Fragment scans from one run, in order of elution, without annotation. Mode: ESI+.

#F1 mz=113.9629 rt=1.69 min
74.9754|0.034 90.9412|0.037 95.0837|0.063 97.0651|0.063 100.0053|0.053 113.9632|1.000

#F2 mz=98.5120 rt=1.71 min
87.0052|0.253 95.7237|0.136 96.0098|0.353 98.5122|1.000

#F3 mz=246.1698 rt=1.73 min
85.0266|0.565 97.0272|0.059 109.1016|0.047 140.1440|0.054 145.0074|0.057 147.1124|0.044 156.9844|0.044 164.9869|0.047 184.9683|0.042 187.0296|0.044
187.0885|0.068 189.0883|0.042 201.0418|0.043 204.0097|0.047 204.0666|0.042 224.9239|0.047 239.0508|0.055 246.1719|1.000

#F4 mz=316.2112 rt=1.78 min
80.0214|0.032 95.0837|0.038 102.0905|0.265 123.1172|0.167 149.0458|0.042 158.0839|0.036 171.0963|0.102 184.0647|0.033 212.0966|0.048 226.0374|0.034
233.0324|0.037 233.1253|0.059 240.0873|0.040 254.1039|0.058 266.9989|0.033 301.0803|0.038 301.1156|0.040 316.2133|1.000

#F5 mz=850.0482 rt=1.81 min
130.0481|0.077 141.9811|0.075 195.0835|0.121 227.9324|0.115 279.0662|0.089 361.0887|0.087 368.9789|0.087 429.8955|0.081 430.9944|0.071 480.1237|0.079
543.9604|0.113 589.1490|0.083 635.9598|0.111 807.9097|0.073 807.9991|1.000 809.0269|0.085 841.6548|0.077 850.0388|0.228

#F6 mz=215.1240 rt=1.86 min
99.0445|0.060 100.9931|0.071 113.9607|0.060 131.9277|0.043 146.9597|0.089 157.0253|0.062 157.0925|0.076 158.9878|0.064 169.9903|0.089 172.0739|0.064
176.1147|0.050 192.0000|0.060 196.9261|0.114 197.0049|0.039 215.1262|1.000

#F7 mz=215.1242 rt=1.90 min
102.9679|0.078 127.0738|0.156 131.9307|0.074 135.9767|0.055 152.0709|0.065 154.0886|0.034 172.9538|0.168 181.0867|0.095 194.8686|0.067 198.0785|0.048
207.0309|0.046 213.0268|0.042 215.1246|1.000

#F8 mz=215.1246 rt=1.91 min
85.0282|0.088 92.8987|0.091 112.9849|0.063 126.9890|0.097 127.0065|0.104 131.9264|0.161 133.9208|0.075 149.9491|0.086 165.0047|0.063 171.0345|0.084
172.9596|0.079 174.9861|0.152 176.9329|0.091 180.8166|0.081 181.0589|0.075 189.0325|0.084 196.9894|0.081 215.1268|1.000

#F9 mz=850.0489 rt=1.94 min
169.1341|0.063 173.9915|0.086 196.0063|0.073 228.9087|0.097 232.9799|0.167 295.1037|0.068 320.9240|0.071 372.9810|0.065 382.8306|0.062 442.9764|0.058
455.8208|0.071 470.4185|0.075 675.9926|0.109 690.5211|0.078 720.9455|0.070 807.9971|1.000 809.0072|0.089 850.0391|0.207

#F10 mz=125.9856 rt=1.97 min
81.0691|0.110 84.9595|1.000 87.0026|0.165 105.0418|0.182 106.9378|0.110 109.0580|0.072 110.9756|0.175 112.0652|0.161

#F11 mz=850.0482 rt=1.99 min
104.1093|0.114 140.0667|0.126 175.9909|0.166 246.9240|0.187 324.9234|0.129 458.0585|0.107 510.1613|0.129 513.2372|0.153 663.0872|0.104 675.9829|0.114
681.8742|0.104 682.2667|0.110 693.7591|0.114 739.8650|0.107 791.0183|0.138 808.0002|1.000 808.9943|0.129 850.0403|0.242

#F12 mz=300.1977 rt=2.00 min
97.1006|0.092 102.0935|0.092 123.1152|0.194 146.9336|0.095 146.9509|0.109 147.1133|0.113 184.0743|0.092 193.1395|0.586 203.0068|0.097 206.1460|0.097
216.1243|0.118 221.9677|0.099 230.1393|0.102 240.1000|0.102 250.8476|0.127 261.0118|0.090 276.0360|0.109 300.2004|1.000

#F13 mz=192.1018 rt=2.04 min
80.9918|0.102 115.9975|0.045 120.0791|0.060 126.9929|0.058 135.0413|0.241 145.0129|0.075 145.0402|0.055 146.9347|0.038 149.9476|0.055 150.0892|0.139
163.0201|0.068 163.9716|0.068 166.9424|0.053 192.1029|1.000

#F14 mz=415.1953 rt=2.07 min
86.0971|0.747 110.0715|0.166 128.0722|0.140 132.1005|1.000 159.0901|0.378 169.0705|0.174 201.1183|0.195 219.1342|0.750 257.1285|0.134 261.1181|0.151
263.1201|0.140 288.1229|0.145 324.1205|0.142 324.1465|0.172 334.9602|0.157 336.1494|0.186 406.1995|0.142 406.6878|0.218

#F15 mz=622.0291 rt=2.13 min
125.9909|0.042 208.9204|0.034 212.9133|0.032 227.9275|0.060 228.9064|0.037 229.9188|0.033 245.9355|0.036 247.9278|0.046 266.9196|0.037 267.9453|0.048
269.9324|0.054 289.9453|0.038 311.9487|0.037 331.9506|0.032 393.9684|0.056 475.9880|0.053 540.0068|0.114 622.0290|1.000

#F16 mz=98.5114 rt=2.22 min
77.9975|0.131 85.0245|0.134 87.0040|1.000 96.0092|0.469

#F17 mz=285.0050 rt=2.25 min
117.0591|0.077 141.0414|0.055 143.0718|0.153 158.0861|0.083 169.0361|0.063 184.9641|0.111 197.9769|0.050 223.9714|0.074 224.9751|0.110 225.9684|0.534
226.0047|0.050 237.0027|0.054 241.9229|0.053 245.0321|0.050 265.9824|0.146 267.9777|1.000 268.9797|0.079 285.0081|0.167

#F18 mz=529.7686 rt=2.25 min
106.0483|0.816 110.0703|0.736 130.0692|0.296 136.0500|0.448 138.9050|0.304 169.1068|0.328 171.0733|0.296 176.1034|0.368 180.0757|0.392 193.0812|1.000
225.9624|0.368 227.1560|0.312 279.1645|0.304 358.9784|0.312 373.1237|0.312 431.9384|0.352 475.0066|0.344 526.5034|0.432

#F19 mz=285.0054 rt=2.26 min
117.0578|0.154 130.0612|0.038 143.0721|0.098 145.0536|0.046 158.0787|0.067 188.0718|0.046 197.9702|0.039 211.9904|0.078 223.9702|0.231 225.9680|0.451
226.9716|0.072 239.0021|0.068 265.9790|0.193 266.9883|0.049 267.9795|1.000 268.9799|0.087 283.0073|0.042 285.0075|0.166

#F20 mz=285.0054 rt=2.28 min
117.0559|0.140 131.0728|0.046 143.0724|0.151 145.0496|0.061 187.0618|0.057 220.9833|0.038 222.9802|0.030 223.9696|0.262 225.9678|0.361 226.9702|0.054
237.0025|0.034 238.9998|0.062 265.9804|0.407 266.9858|0.089 267.9801|1.000 268.9816|0.080 283.0078|0.055 285.0067|0.267

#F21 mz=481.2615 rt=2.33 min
120.0620|0.058 159.0168|0.054 184.0299|0.051 195.0358|0.080 225.0615|0.058 301.1148|0.099 331.2222|0.051 333.0402|0.047 345.0243|0.052 359.2488|0.069
367.1613|0.063 375.0284|0.061 390.1511|0.054 392.9110|0.054 417.2339|0.052 431.2081|0.063 445.0091|0.070 481.2603|1.000

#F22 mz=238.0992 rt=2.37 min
101.0634|0.069 111.1094|0.079 117.0528|0.075 123.0443|0.081 131.0734|0.134 132.0808|0.120 139.0321|0.087 142.0729|0.071 162.9932|0.069 166.0419|0.158
167.0269|0.085 169.0438|0.073 188.0208|0.099 196.0258|0.075 208.1055|0.071 215.0247|0.069 218.2055|0.091 238.1008|1.000

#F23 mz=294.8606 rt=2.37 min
102.0886|0.121 120.0789|0.148 123.1156|0.290 134.8635|0.121 140.9940|0.131 145.0536|0.138 176.1142|0.159 202.1066|0.169 210.9496|0.166 223.8246|0.228
224.1596|0.152 227.1329|0.148 232.1574|0.193 235.0752|0.155 250.1529|0.245 270.9600|0.169 272.9709|0.135 294.8589|1.000

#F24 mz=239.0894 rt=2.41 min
119.0432|0.074 127.0741|0.096 141.9563|0.070 147.0826|0.045 149.0088|0.070 154.0975|0.096 160.0617|0.102 160.0880|0.062 165.0750|0.030 174.9867|0.085
194.9438|0.051 196.9108|0.068 206.0890|0.055 230.9854|0.085 239.0901|1.000

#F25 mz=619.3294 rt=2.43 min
86.0949|0.209 171.0727|0.280 173.1287|0.370 200.1022|0.193 201.1242|0.236 227.9238|0.232 269.9366|0.193 329.1591|0.232 331.9507|0.220 351.9557|0.268
393.9642|0.217 408.8618|0.209 452.2145|0.205 455.9920|0.189 470.2248|0.209 488.2397|0.834 540.0146|0.457 619.3289|1.000

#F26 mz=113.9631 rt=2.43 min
90.9468|0.172 97.0630|0.043 100.9436|0.026 104.0371|0.053 113.9634|1.000

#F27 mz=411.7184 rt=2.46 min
83.0581|0.187 110.0715|0.637 120.0795|0.588 136.0409|0.187 140.0697|0.181 187.0608|0.225 218.8657|0.225 236.0158|0.170 244.1596|0.275 256.0466|0.192
258.1491|0.198 282.9047|0.187 285.1366|0.297 330.9316|0.198 336.8526|0.187 350.8848|0.198 393.1508|0.181 411.7171|1.000

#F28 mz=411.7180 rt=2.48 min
110.0730|0.163 120.0785|0.262 201.0049|0.112 226.1498|0.142 242.8297|0.185 244.1729|0.116 257.1409|0.232 264.9975|0.176 269.1011|0.112 275.0835|0.172
287.1895|0.107 304.9521|0.129 314.9171|0.150 329.0665|0.176 338.0029|0.155 357.2802|0.129 385.9860|0.142 411.7217|1.000

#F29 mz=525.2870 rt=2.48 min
102.0927|0.097 126.0916|0.080 227.0561|0.078 249.1081|0.070 337.9677|0.078 342.9652|0.070 388.9016|0.070 410.0149|0.076 414.8326|0.076 421.6816|0.103
438.1023|0.076 439.0725|0.070 443.2074|0.070 443.9701|0.105 485.4910|0.101 498.4900|0.078 508.5041|0.072 525.2904|1.000

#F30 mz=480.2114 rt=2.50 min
82.9426|0.082 108.0838|0.071 152.0704|0.189 153.0718|0.068 160.9976|0.072 225.1028|0.188 267.1133|0.087 274.9992|0.067 285.1272|0.142 286.1385|0.071
302.1406|0.099 339.1394|0.075 357.1653|0.098 375.1770|0.132 385.1469|0.067 474.8997|0.087 475.1401|0.068 480.2141|1.000

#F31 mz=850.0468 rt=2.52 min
80.9477|0.123 215.1365|0.117 319.9343|0.152 418.1636|0.111 439.2094|0.146 465.0005|0.114 471.6988|0.132 471.9620|0.135 525.0044|0.120 526.9733|0.123
652.8286|0.117 658.5002|0.126 663.6248|0.140 804.4660|0.114 807.9974|1.000 808.9761|0.257 809.0209|0.327 850.0470|0.345

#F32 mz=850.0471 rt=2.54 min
183.9543|0.092 226.1491|0.073 237.9700|0.083 238.9571|0.065 246.9220|0.123 315.1352|0.067 321.9235|0.075 539.4123|0.088 545.0391|0.065 585.1448|0.073
634.9100|0.081 675.9584|0.073 682.9460|0.077 688.6844|0.081 755.7658|0.073 807.9434|0.111 808.0014|1.000 809.0073|0.123

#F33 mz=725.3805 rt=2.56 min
130.0668|0.278 159.0907|0.323 186.0736|0.134 237.1098|0.137 300.1278|0.206 300.1931|0.144 315.6744|0.137 332.2287|0.134 340.9391|0.161 413.7035|0.134
477.3654|0.131 493.2590|0.131 502.2685|0.148 554.5867|0.179 604.9003|0.137 645.3486|0.278 721.8917|0.144 725.3804|1.000

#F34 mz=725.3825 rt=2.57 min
86.0964|0.107 131.0799|0.179 159.0882|0.243 243.9953|0.105 277.1528|0.100 303.1809|0.100 352.2058|0.148 378.1889|0.112 395.2120|0.222 420.1875|0.100
444.2077|0.122 470.8298|0.105 515.2500|0.165 545.7816|0.103 550.7661|0.146 600.2590|0.105 645.3666|0.167 725.3816|1.000

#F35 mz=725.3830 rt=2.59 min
110.0714|0.100 173.1320|0.111 228.0929|0.102 316.2962|0.104 336.1756|0.127 405.0232|0.109 419.9577|0.093 486.1739|0.106 513.7368|0.091 551.7673|0.093
578.8534|0.100 581.2711|0.104 594.2947|0.118 656.0283|0.093 660.3491|0.115 689.9342|0.100 697.6325|0.093 725.3869|1.000

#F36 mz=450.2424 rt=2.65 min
86.0938|1.000 121.0652|0.190 130.1069|0.190 132.1040|0.483 135.0003|0.210 138.9051|0.219 155.1207|0.229 159.0907|0.888 190.1023|0.298 227.0677|0.244
234.1456|0.298 239.1017|0.185 256.0354|0.195 277.1447|0.507 352.1938|0.200 356.8372|0.200 365.7073|0.205 412.2549|0.249

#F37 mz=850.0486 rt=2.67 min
175.9936|0.098 211.1437|0.094 213.0654|0.083 265.9323|0.085 274.0862|0.143 353.9794|0.089 359.9415|0.102 411.9381|0.123 448.8733|0.089 489.4367|0.109
510.7846|0.094 589.1039|0.085 658.3576|0.087 794.6492|0.104 808.0005|1.000 809.0123|0.292 810.0042|0.096 850.0575|0.258

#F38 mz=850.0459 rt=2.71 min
120.0783|0.165 125.9946|0.170 167.0339|0.107 183.0748|0.098 245.9362|0.123 257.1232|0.091 274.0976|0.193 353.0431|0.100 443.7221|0.102 460.0038|0.112
615.2130|0.105 623.3176|0.093 675.9859|0.167 746.1099|0.153 808.0027|1.000 809.0089|0.219 809.9507|0.098 850.0438|0.128

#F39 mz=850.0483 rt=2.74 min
203.1614|0.129 245.9407|0.217 329.9778|0.113 350.0690|0.123 403.9472|0.110 518.1698|0.217 545.6006|0.123 563.9722|0.151 565.9669|0.123 615.8177|0.104
619.3341|0.120 691.1890|0.157 695.7048|0.120 751.3591|0.151 800.7587|0.126 808.0067|1.000 809.0139|0.336 810.0026|0.299

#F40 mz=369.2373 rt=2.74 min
99.9903|0.120 110.9762|0.182 111.0864|0.102 129.1000|0.153 139.0761|0.139 139.9806|0.179 195.1423|0.204 250.9042|0.223 282.1127|0.106 308.9839|0.109
310.1284|0.135 326.9663|0.131 330.1161|0.139 339.2201|0.106 341.0806|0.099 343.1082|0.124 350.0705|0.153 369.2343|1.000

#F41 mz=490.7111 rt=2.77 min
99.9838|0.081 110.0700|0.128 130.0649|0.102 220.9883|0.079 230.2663|0.077 309.1143|0.102 311.1121|0.077 327.0923|0.077 332.9852|0.084 334.1133|0.091
337.3641|0.095 339.1227|0.093 375.1049|0.107 411.6727|0.105 427.2133|0.100 438.1645|0.116 468.2066|0.105 490.7095|1.000

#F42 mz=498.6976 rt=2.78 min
120.0802|0.137 170.0507|0.149 228.9949|0.194 231.0633|0.177 244.1631|0.250 263.1409|1.000 264.1422|0.270 286.1939|0.157 321.2043|0.169 395.9810|0.198
402.1273|0.141 423.8083|0.141 438.1069|0.137 444.9838|0.222 450.1351|0.161 487.6964|0.149 489.7121|0.274 496.2179|0.222

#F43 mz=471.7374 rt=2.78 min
86.0956|1.000 87.1004|0.118 110.0714|0.113 132.1009|0.716 133.1018|0.047 169.0730|0.053 170.0585|0.055 245.1847|0.119 296.1473|0.172 306.1159|0.082
324.1445|0.113 397.1838|0.222 397.6824|0.115 398.1800|0.046 406.1884|0.072 406.6953|0.108 453.1911|0.060 462.7322|0.060

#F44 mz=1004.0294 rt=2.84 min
165.0896|0.092 168.0402|0.073 330.8169|0.094 358.9555|0.103 426.9435|0.075 437.0845|0.070 511.3387|0.082 546.8201|0.070 620.1025|0.082 648.8928|0.075
689.5470|0.101 746.6691|0.077 758.9553|0.075 831.1977|0.099 836.1938|0.113 839.0310|0.096 943.9883|1.000 944.9915|0.082

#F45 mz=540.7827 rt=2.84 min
141.0635|0.215 185.9468|0.155 193.9360|0.151 212.9111|0.137 227.9314|0.144 269.1805|0.148 335.1682|0.162 343.0527|0.148 405.2184|0.176 412.0609|0.187
412.2072|0.144 416.8073|0.144 424.1586|0.141 498.4917|0.838 501.1815|0.197 507.5016|1.000 507.9916|0.166 510.3607|0.148

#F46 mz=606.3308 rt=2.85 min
159.0892|0.148 175.1372|0.053 189.0853|0.052 251.1494|0.075 341.1111|0.067 387.6794|0.123 390.2208|0.075 407.2534|0.060 475.2341|0.088 476.2407|0.058
484.2461|0.081 484.7451|0.053 526.7856|0.077 531.7711|0.068 532.2837|0.134 540.7820|0.095 597.3280|0.111 606.3271|1.000

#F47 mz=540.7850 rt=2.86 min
95.0083|0.157 171.9847|0.149 262.1638|0.157 288.1489|0.214 316.8856|0.206 319.0106|0.218 350.9728|0.161 351.0084|0.198 354.1367|0.165 368.1300|0.141
395.4846|0.153 418.7364|0.181 442.4906|0.165 498.4879|1.000 507.4993|0.827 508.0014|0.246 510.0098|0.266 538.2126|0.145

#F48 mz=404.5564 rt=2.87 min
86.0953|1.000 110.0656|0.144 112.0856|0.171 130.0642|0.158 133.0818|0.176 135.0795|0.189 159.0875|0.162 166.1241|0.216 173.1296|0.180 183.1440|0.149
235.0844|0.176 253.1609|0.158 274.1163|0.153 288.1862|0.153 301.1458|0.153 353.7288|0.149 360.2145|0.162 400.8468|0.212

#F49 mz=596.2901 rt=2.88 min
110.0673|0.196 111.0094|0.161 155.0825|0.175 202.8519|0.136 265.1467|0.129 299.1975|0.129 319.9066|0.119 384.0642|0.140 401.1472|0.122 430.9160|0.185
448.9093|0.147 457.0681|0.168 474.1957|0.175 478.9569|0.192 491.4398|0.154 539.9185|1.000 540.2550|0.469 552.2578|0.150

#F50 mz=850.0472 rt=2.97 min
104.1078|0.116 110.0723|0.107 227.8934|0.098 228.9061|0.130 261.9018|0.101 294.8229|0.113 295.9269|0.133 329.9715|0.153 359.9329|0.116 380.9408|0.113
494.8833|0.113 626.5998|0.113 688.6825|0.104 807.9189|0.124 807.9997|1.000 809.0106|0.223 835.2263|0.147 850.0373|0.358

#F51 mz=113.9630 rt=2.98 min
90.9430|0.042 113.9628|1.000

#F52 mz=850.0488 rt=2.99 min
129.0562|0.080 154.9968|0.074 165.9395|0.087 173.9935|0.076 203.9571|0.078 212.9267|0.080 241.9367|0.078 245.9393|0.120 256.9562|0.080 319.9268|0.087
383.1136|0.085 392.8836|0.085 419.0584|0.087 431.9596|0.103 555.2637|0.080 675.9772|0.158 807.9991|1.000 809.0042|0.217

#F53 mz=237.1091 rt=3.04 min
79.0527|0.101 81.0674|0.091 126.9478|0.150 145.0831|0.122 158.9962|0.140 160.9867|0.073 168.9214|0.045 174.0000|0.192 177.0363|0.133 178.0894|0.080
179.0059|0.080 181.0776|0.098 185.1189|0.119 197.0200|0.150 200.0056|0.178 212.9941|0.154 213.9833|0.101 237.1105|1.000

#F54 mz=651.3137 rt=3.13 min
120.0805|0.101 155.0840|0.270 157.0889|0.122 185.0923|0.101 263.1420|0.417 264.1451|0.139 265.1376|0.079 302.1519|0.199 326.7632|0.073 350.1737|0.101
360.2154|0.090 361.1897|0.186 374.3431|0.079 390.1898|0.092 482.7712|0.079 593.8832|0.094 611.5206|0.096 651.3220|1.000

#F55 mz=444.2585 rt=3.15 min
86.0984|0.145 140.0663|0.148 210.9147|0.164 217.1347|0.145 231.1453|0.145 235.0259|0.188 266.9762|0.141 269.0411|0.234 271.1102|0.141 278.0840|0.160
279.9693|0.148 323.1644|0.195 327.1383|0.199 363.0582|0.141 363.7488|0.195 396.0789|0.145 429.1502|0.207 444.2560|1.000

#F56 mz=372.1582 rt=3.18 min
82.0254|0.122 82.9456|0.119 124.0839|0.122 130.0423|0.101 148.0532|0.116 148.0834|0.110 149.0533|0.107 164.0547|0.110 176.0815|0.168 189.0573|0.113
209.0461|0.110 215.1084|0.122 271.0097|0.146 283.1106|0.156 292.0065|0.122 339.1448|0.134 353.3419|0.104 372.1533|1.000

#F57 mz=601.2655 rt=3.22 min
211.0872|0.033 224.1081|0.074 225.1052|0.088 226.1065|0.049 227.1163|0.074 240.0905|0.043 255.1120|0.390 256.1133|0.059 283.1055|0.046 285.1247|0.206
286.1213|0.043 299.1411|0.066 300.1410|0.078 301.1178|0.327 301.1545|0.138 302.1220|0.044 411.1574|0.051 601.2669|1.000

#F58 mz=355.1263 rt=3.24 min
115.0516|0.123 125.0027|0.158 165.0847|0.092 179.0417|0.097 181.0828|0.212 226.9386|0.163 255.1412|0.089 271.0063|0.095 279.0699|0.109 279.9281|0.097
291.8100|0.109 295.1601|0.092 323.1071|0.407 324.1009|0.169 336.8226|0.092 346.0814|0.089 353.1961|0.246 355.1289|1.000

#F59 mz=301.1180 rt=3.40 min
121.1041|0.062 169.0765|0.066 195.0267|0.058 198.0755|0.093 211.0857|0.102 212.1036|0.069 213.1075|0.062 226.0729|0.092 227.1107|0.122 237.0988|0.056
241.0980|0.441 252.7639|0.060 255.1132|0.442 256.1165|0.072 283.1059|1.000 284.1156|0.066 299.1454|0.080 301.1196|0.769

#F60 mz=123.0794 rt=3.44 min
79.0513|0.297 107.0609|0.137 123.0794|1.000

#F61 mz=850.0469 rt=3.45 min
206.0152|0.067 236.9588|0.129 248.9102|0.114 263.9503|0.074 291.1260|0.071 297.9676|0.065 319.9301|0.099 337.0430|0.086 541.9345|0.071 579.1735|0.065
645.9330|0.080 673.2780|0.078 694.2247|0.069 789.9543|0.074 807.9285|0.074 808.0001|1.000 808.9979|0.182 850.0551|0.141

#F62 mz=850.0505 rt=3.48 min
136.0485|0.091 192.8965|0.070 245.9328|0.105 291.1343|0.076 297.9680|0.084 379.0070|0.078 416.9337|0.068 452.1541|0.091 543.9678|0.093 567.0041|0.068
597.5798|0.072 648.1086|0.086 655.9515|0.121 675.9791|0.119 722.2381|0.097 807.9922|1.000 809.0025|0.204 850.0385|0.091

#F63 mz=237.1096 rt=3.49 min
80.9478|0.106 105.0368|0.106 107.0495|0.145 118.9933|0.109 131.0773|0.136 154.8935|0.100 167.0663|0.124 171.0726|0.157 177.0928|0.230 191.0262|0.148
194.1004|0.130 201.0698|0.148 216.0566|0.127 216.9809|0.133 218.9871|0.139 222.1479|0.112 230.9931|0.100 237.1105|1.000

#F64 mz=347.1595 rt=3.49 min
101.0210|0.092 130.0621|0.043 131.0706|0.046 146.0656|0.060 159.0915|0.064 171.0921|0.050 172.0212|0.038 187.1231|0.076 213.1060|0.076 215.1185|0.825
216.1212|0.213 218.0359|0.041 235.1332|0.043 269.1187|0.083 301.1086|0.039 315.1379|0.135 329.2099|0.046 347.1612|1.000

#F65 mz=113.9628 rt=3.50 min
97.0632|0.060 99.0074|0.117 100.9442|0.074 113.9621|1.000

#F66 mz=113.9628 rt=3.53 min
90.9464|0.125 97.9937|0.087 108.0075|0.189 113.9619|1.000

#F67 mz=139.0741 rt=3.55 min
79.0194|0.103 80.9466|0.096 98.9747|0.062 118.9451|0.103 125.0091|0.106 129.9792|0.085 139.0757|1.000

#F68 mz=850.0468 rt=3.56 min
83.0211|0.097 186.1633|0.092 192.9566|0.062 250.9146|0.061 254.9682|0.068 278.9698|0.059 298.0292|0.055 349.9546|0.073 478.1880|0.103 533.2926|0.070
583.9684|0.057 614.7877|0.059 624.9874|0.057 759.9941|0.064 784.0743|0.077 808.0043|1.000 808.9979|0.270 850.0576|0.253

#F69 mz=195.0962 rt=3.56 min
92.8999|0.542 113.9612|0.576 133.0987|0.729 135.0459|0.966 138.0676|0.898 139.0675|0.424 149.0926|0.424 152.0421|0.661 152.9491|0.458 152.9991|0.542
153.0753|0.441 159.0079|0.474 161.0979|0.593 170.9771|1.000 172.9728|0.610 177.0589|0.848 179.1034|0.441 184.9628|0.627

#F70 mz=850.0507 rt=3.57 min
177.9852|0.090 208.9216|0.084 236.0125|0.084 277.9402|0.069 342.9164|0.079 353.1811|0.071 358.9297|0.071 389.0476|0.086 498.0977|0.069 563.9204|0.105
595.0319|0.090 611.8024|0.073 622.9576|0.075 808.0022|1.000 809.0176|0.119 809.9836|0.071 846.9373|0.077 850.0484|0.159

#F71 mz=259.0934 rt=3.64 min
132.9938|0.091 150.0576|0.100 167.0239|0.094 176.9838|0.083 177.0141|0.086 179.0323|0.127 184.9821|0.089 200.0462|0.103 201.1846|0.136 202.0761|0.094
208.9633|0.115 216.1232|0.077 219.0439|0.086 220.0664|0.091 222.1558|0.139 223.1716|0.118 228.9971|0.086 259.0954|1.000

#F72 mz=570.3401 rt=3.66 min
95.0075|0.134 104.1031|0.196 184.0724|1.000 222.1874|0.140 230.0015|0.128 235.1355|0.115 257.0480|0.122 258.1133|0.125 261.9831|0.146 267.1029|0.140
309.1922|0.131 482.7773|0.122 497.6716|0.118 525.0135|0.165 536.1794|0.118 542.0043|0.131 552.3144|0.140 570.3405|0.953

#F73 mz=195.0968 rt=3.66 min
135.0420|0.380 136.0733|0.111 136.9324|0.092 139.0711|0.148 159.0704|0.118 175.9764|0.129 193.0342|0.133 195.0974|1.000

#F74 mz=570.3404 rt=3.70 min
104.1037|0.331 105.1104|0.099 124.9943|0.133 184.0716|1.000 185.0788|0.167 209.0782|0.096 239.1246|0.094 336.8797|0.120 391.8420|0.128 395.2075|0.120
403.2183|0.094 412.2195|0.133 450.0440|0.128 497.2350|0.102 507.5108|0.167 534.3186|0.167 547.0255|0.135 570.3417|0.479

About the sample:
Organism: Homo sapiens
Instrument: maXis 4G
Study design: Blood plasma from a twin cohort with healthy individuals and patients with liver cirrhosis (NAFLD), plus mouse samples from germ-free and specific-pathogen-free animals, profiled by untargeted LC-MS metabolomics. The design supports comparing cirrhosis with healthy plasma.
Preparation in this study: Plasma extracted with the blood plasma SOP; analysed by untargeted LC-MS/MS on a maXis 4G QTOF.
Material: blood plasma
Clinical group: liver cirrhosis
Title: Nobel twin study blood plasma
Accession: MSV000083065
